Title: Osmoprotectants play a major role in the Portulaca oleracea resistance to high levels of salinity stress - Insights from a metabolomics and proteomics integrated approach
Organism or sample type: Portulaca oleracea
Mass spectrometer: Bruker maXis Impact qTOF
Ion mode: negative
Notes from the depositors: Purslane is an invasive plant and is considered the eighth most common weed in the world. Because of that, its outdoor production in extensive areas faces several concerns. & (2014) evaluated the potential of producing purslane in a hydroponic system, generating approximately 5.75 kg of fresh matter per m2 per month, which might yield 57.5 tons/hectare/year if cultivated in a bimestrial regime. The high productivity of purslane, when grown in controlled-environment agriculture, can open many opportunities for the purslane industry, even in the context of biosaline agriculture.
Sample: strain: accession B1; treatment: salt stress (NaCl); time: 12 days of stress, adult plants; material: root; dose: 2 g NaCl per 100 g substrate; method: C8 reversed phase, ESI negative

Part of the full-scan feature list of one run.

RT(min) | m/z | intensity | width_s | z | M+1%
7.80 | 355.1 | 2.0e3 | 4 | - | -
7.81 | 165.0 | 2.0e3 | 12 | - | -
7.91 | 431.2 | 1.6e3 | 3 | - | -
7.96 | 179.0 | 1.6e3 | 3 | - | -
8.66 | 206.1 | 2.6e3 | 4 | - | -
8.73 | 175.0 | 5.9e2 | 3 | - | -
8.81 | 581.2 | 1.3e3 | 4 | - | -
8.93 | 521.2 | 1.8e3 | 4 | - | -
9.04 | 245.1 | 9.1e2 | 4 | - | -
9.08 | 328.1 | 1.5e3 | 5 | - | -
9.39 | 175.0 | 7.0e2 | 3 | - | -
9.61 | 187.1 | 1.2e3 | 5 | - | -
9.68 | 235.9 | 6.2e2 | 4 | - | -
9.73 | 175.0 | 6.2e2 | 6 | - | -
10.26 | 175.0 | 6.2e2 | 2 | - | -
10.42 | 235.9 | 6.1e2 | 5 | - | -
10.50 | 241.1 | 4.9e3 | 4 | 1 | 13
10.50 | 263.1 | 6.2e2 | 3 | - | -
10.67 | 337.1 | 5.8e2 | 2 | - | -
10.75 | 235.9 | 6.0e2 | 5 | - | -
10.82 | 116.9 | 5.8e2 | 2 | - | -
10.85 | 297.2 | 5.1e2 | 2 | - | -
10.97 | 297.2 | 7.2e2 | 6 | - | -
11.21 | 355.2 | 8.6e2 | 3 | - | -
11.30 | 190.9 | 5.6e2 | 3 | - | -
11.45 | 325.2 | 7.7e2 | 10 | - | -
11.50 | 175.0 | 8.5e2 | 17 | - | -
11.51 | 190.9 | 7.0e2 | 4 | - | -
11.52 | 235.9 | 9.2e2 | 41 | - | -
11.61 | 242.2 | 2.8e3 | 5 | - | -
11.68 | 175.0 | 8.6e2 | 3 | - | -
11.81 | 175.0 | 6.9e2 | 8 | - | -
11.89 | 190.9 | 6.8e2 | 16 | - | -
12.01 | 190.9 | 7.3e2 | 3 | - | -
12.07 | 175.0 | 6.0e2 | 2 | - | -
12.12 | 235.9 | 8.4e2 | 21 | - | -
12.12 | 175.0 | 5.7e2 | 2 | - | -
12.33 | 190.9 | 8.5e2 | 9 | - | -
12.34 | 175.0 | 7.3e2 | 11 | - | -
12.38 | 297.2 | 1.6e3 | 36 | - | -
12.39 | 190.9 | 7.2e2 | 7 | - | -
12.42 | 175.0 | 7.9e2 | 2 | - | -
12.47 | 175.0 | 5.9e2 | 2 | - | -
12.48 | 235.9 | 7.6e2 | 13 | - | -
12.51 | 115.9 | 6.2e2 | 3 | - | -
12.54 | 175.0 | 6.6e2 | 3 | - | -
12.59 | 190.9 | 8.1e2 | 5 | - | -
12.60 | 235.9 | 7.0e2 | 11 | - | -
12.60 | 146.9 | 6.2e2 | 3 | - | -
12.62 | 175.0 | 6.7e2 | 3 | - | -
12.65 | 190.9 | 8.6e2 | 3 | - | -
12.74 | 175.0 | 6.1e2 | 5 | - | -
12.79 | 190.9 | 7.7e2 | 11 | - | -
12.79 | 235.9 | 7.0e2 | 5 | - | -
12.85 | 175.0 | 7.8e2 | 6 | - | -
13.01 | 146.9 | 5.7e2 | 6 | - | -
13.04 | 190.9 | 8.0e2 | 20 | - | -
13.23 | 421.1 | 9.1e2 | 4 | - | -
13.24 | 389.1 | 2.0e3 | 5 | - | -
13.25 | 321.1 | 3.6e4 | 4 | 1 | 16
13.25 | 277.1 | 6.6e3 | 4 | 1 | 17
13.26 | 461.1 | 7.0e2 | 3 | - | -
13.37 | 309.2 | 7.6e2 | 3 | - | -
13.37 | 190.9 | 6.7e2 | 6 | - | -
13.41 | 312.2 | 7.0e2 | 3 | - | -
13.42 | 146.9 | 5.7e2 | 2 | - | -
13.49 | 175.0 | 5.9e2 | 2 | - | -
13.55 | 309.2 | 1.2e3 | 14 | - | -
13.60 | 277.1 | 1.4e3 | 6 | - | -
13.60 | 323.1 | 7.5e2 | 3 | - | -
13.61 | 411.1 | 6.4e2 | 2 | - | -
13.62 | 389.1 | 2.1e3 | 5 | - | -
13.62 | 149.0 | 6.3e2 | 3 | - | -
13.62 | 321.1 | 2.8e4 | 4 | 1 | 14
13.63 | 249.2 | 6.5e2 | 2 | - | -
13.80 | 192.9 | 6.2e2 | 4 | - | -
13.84 | 313.2 | 9.8e2 | 29 | - | -
13.90 | 311.2 | 1.9e4 | 30 | - | -
13.91 | 312.2 | 3.8e3 | 27 | - | -
13.92 | 89.0 | 5.7e2 | 2 | - | -
13.93 | 90.9 | 5.7e2 | 3 | - | -
13.94 | 379.2 | 1.1e3 | 25 | - | -
13.96 | 192.9 | 7.6e2 | 10 | - | -
13.97 | 297.2 | 7.2e2 | 10 | - | -
14.06 | 326.2 | 7.4e2 | 2 | - | -
14.07 | 297.2 | 7.8e2 | 8 | - | -
14.13 | 114.9 | 5.9e2 | 6 | - | -
14.13 | 90.9 | 8.2e2 | 10 | - | -
14.15 | 192.9 | 8.6e2 | 4 | - | -
14.22 | 389.1 | 1.7e3 | 8 | - | -
14.22 | 121.0 | 9.2e2 | 7 | - | -
14.22 | 665.3 | 2.6e3 | 4 | 1 | 36
14.23 | 321.1 | 2.5e5 | 5 | 1 | 15
14.23 | 277.1 | 7.5e4 | 5 | 1 | 12
14.23 | 421.1 | 8.7e3 | 5 | 1 | 26
14.25 | 461.1 | 1.9e3 | 8 | - | -
14.25 | 411.1 | 1.7e3 | 9 | - | -
14.26 | 216.9 | 6.1e2 | 11 | - | -
14.27 | 114.9 | 7.2e2 | 5 | - | -
14.29 | 313.2 | 7.4e2 | 4 | - | -
14.31 | 89.0 | 5.6e2 | 3 | - | -
14.38 | 132.9 | 7.0e2 | 5 | - | -
14.47 | 340.9 | 6.0e2 | 4 | - | -
14.48 | 89.0 | 8.0e2 | 6 | - | -
14.49 | 146.9 | 5.6e2 | 4 | - | -
14.50 | 313.2 | 8.0e2 | 16 | - | -
14.51 | 379.2 | 1.1e3 | 27 | - | -
14.51 | 132.9 | 7.0e2 | 9 | - | -
14.57 | 118.9 | 6.8e2 | 3 | - | -
14.61 | 216.9 | 6.7e2 | 3 | - | -
14.61 | 339.2 | 6.2e3 | 18 | - | -
14.61 | 146.9 | 8.6e2 | 6 | - | -
14.62 | 433.3 | 5.9e2 | 6 | - | -
14.64 | 132.9 | 7.1e2 | 3 | - | -
14.67 | 291.2 | 2.9e3 | 7 | - | -
14.67 | 359.1 | 1.0e3 | 7 | - | -
14.68 | 118.9 | 6.6e2 | 5 | - | -
14.69 | 192.9 | 1.1e3 | 46 | - | -
14.69 | 292.2 | 6.6e2 | 3 | - | -
14.69 | 313.2 | 6.5e2 | 3 | - | -
14.71 | 353.2 | 7.2e2 | 5 | - | -
14.71 | 184.9 | 6.0e2 | 3 | - | -
14.73 | 90.9 | 1.1e3 | 42 | - | -
14.75 | 407.2 | 5.9e2 | 2 | - | -
14.76 | 326.2 | 6.4e2 | 10 | - | -
14.84 | 353.2 | 7.1e2 | 3 | - | -
14.86 | 184.9 | 6.8e2 | 4 | - | -
14.88 | 407.2 | 6.7e2 | 5 | - | -
14.89 | 216.9 | 6.9e2 | 7 | - | -
14.90 | 118.9 | 7.4e2 | 3 | - | -
14.93 | 277.1 | 2.8e3 | 8 | - | -
14.94 | 84.0 | 8.3e2 | 5 | - | -
14.98 | 118.9 | 7.3e2 | 4 | - | -
14.98 | 322.1 | 8.3e2 | 15 | - | -
14.98 | 216.9 | 6.0e2 | 7 | - | -
14.98 | 146.9 | 5.9e2 | 4 | - | -
14.99 | 261.2 | 6.2e2 | 4 | - | -
15.00 | 373.2 | 5.7e3 | 6 | - | -
15.00 | 389.1 | 6.2e2 | 3 | - | -
15.00 | 305.2 | 3.7e4 | 6 | 1 | 16
15.02 | 374.2 | 1.0e3 | 9 | - | -
15.02 | 445.1 | 8.9e2 | 7 | - | -
15.02 | 307.2 | 8.0e2 | 5 | - | -
15.04 | 256.8 | 6.7e2 | 2 | - | -
15.05 | 184.9 | 7.8e2 | 11 | - | -
15.08 | 118.9 | 6.1e2 | 2 | - | -
15.11 | 216.9 | 5.3e2 | 4 | - | -
15.13 | 256.8 | 8.1e2 | 4 | - | -
15.17 | 249.0 | 6.7e2 | 5 | - | -
15.19 | 118.9 | 8.2e2 | 5 | - | -
15.23 | 319.2 | 2.6e3 | 7 | - | -
15.23 | 299.3 | 1.3e3 | 5 | - | -
15.24 | 322.1 | 1.1e3 | 105 | - | -
15.28 | 256.8 | 7.1e2 | 3 | - | -
15.29 | 118.9 | 8.3e2 | 23 | - | -
15.32 | 117.9 | 2.4e3 | 63 | - | -
15.34 | 114.9 | 1.2e3 | 87 | - | -
15.37 | 116.9 | 2.1e4 | 95 | - | -
15.38 | 132.9 | 2.5e3 | 57 | - | -
15.38 | 181.0 | 7.1e2 | 6 | - | -
15.43 | 379.2 | 5.8e2 | 3 | - | -
15.44 | 160.9 | 5.8e2 | 2 | - | -
15.45 | 200.9 | 8.6e2 | 7 | - | -
15.45 | 341.2 | 8.1e2 | 12 | - | -
15.52 | 184.9 | 8.5e2 | 5 | - | -
15.53 | 340.2 | 1.9e3 | 124 | - | -
15.54 | 121.0 | 7.0e2 | 2 | - | -
15.55 | 113.9 | 2.1e3 | 57 | - | -
15.56 | 212.9 | 8.0e2 | 12 | - | -
15.58 | 115.9 | 4.9e4 | 62 | - | -
15.59 | 160.9 | 6.7e2 | 7 | - | -
15.60 | 103.0 | 5.4e2 | 3 | - | -
15.61 | 144.9 | 7.8e3 | 68 | - | -
15.63 | 379.2 | 6.7e2 | 5 | - | -
15.63 | 100.9 | 1.7e3 | 35 | - | -
15.64 | 99.9 | 9.8e3 | 58 | - | -
15.67 | 312.8 | 7.4e2 | 17 | - | -
15.69 | 145.9 | 1.1e3 | 75 | - | -
15.69 | 121.0 | 6.6e2 | 6 | - | -
15.71 | 339.2 | 1.0e4 | 128 | - | -
15.71 | 379.2 | 7.4e2 | 9 | - | -
15.72 | 200.9 | 6.7e2 | 15 | - | -
15.74 | 103.0 | 7.8e2 | 4 | - | -
15.74 | 325.2 | 6.2e3 | 39 | - | -
15.75 | 184.9 | 5.7e2 | 5 | - | -
15.77 | 434.3 | 5.5e2 | 3 | - | -
15.78 | 409.2 | 1.1e3 | 3 | - | -
15.78 | 455.3 | 8.0e2 | 3 | - | -
15.78 | 341.2 | 5.9e2 | 3 | - | -
15.78 | 459.3 | 5.5e2 | 2 | - | -
15.79 | 212.9 | 7.7e2 | 11 | - | -
15.84 | 265.1 | 6.6e2 | 9 | - | -
15.84 | 305.2 | 7.0e2 | 4 | - | -
15.85 | 459.3 | 6.6e2 | 3 | - | -
15.85 | 200.9 | 7.1e2 | 7 | - | -
15.88 | 434.3 | 6.4e2 | 3 | - | -
15.96 | 121.0 | 7.8e2 | 7 | - | -
15.97 | 157.0 | 6.3e2 | 2 | - | -
15.98 | 305.2 | 5.8e2 | 3 | - | -
16.01 | 397.2 | 1.0e3 | 17 | - | -
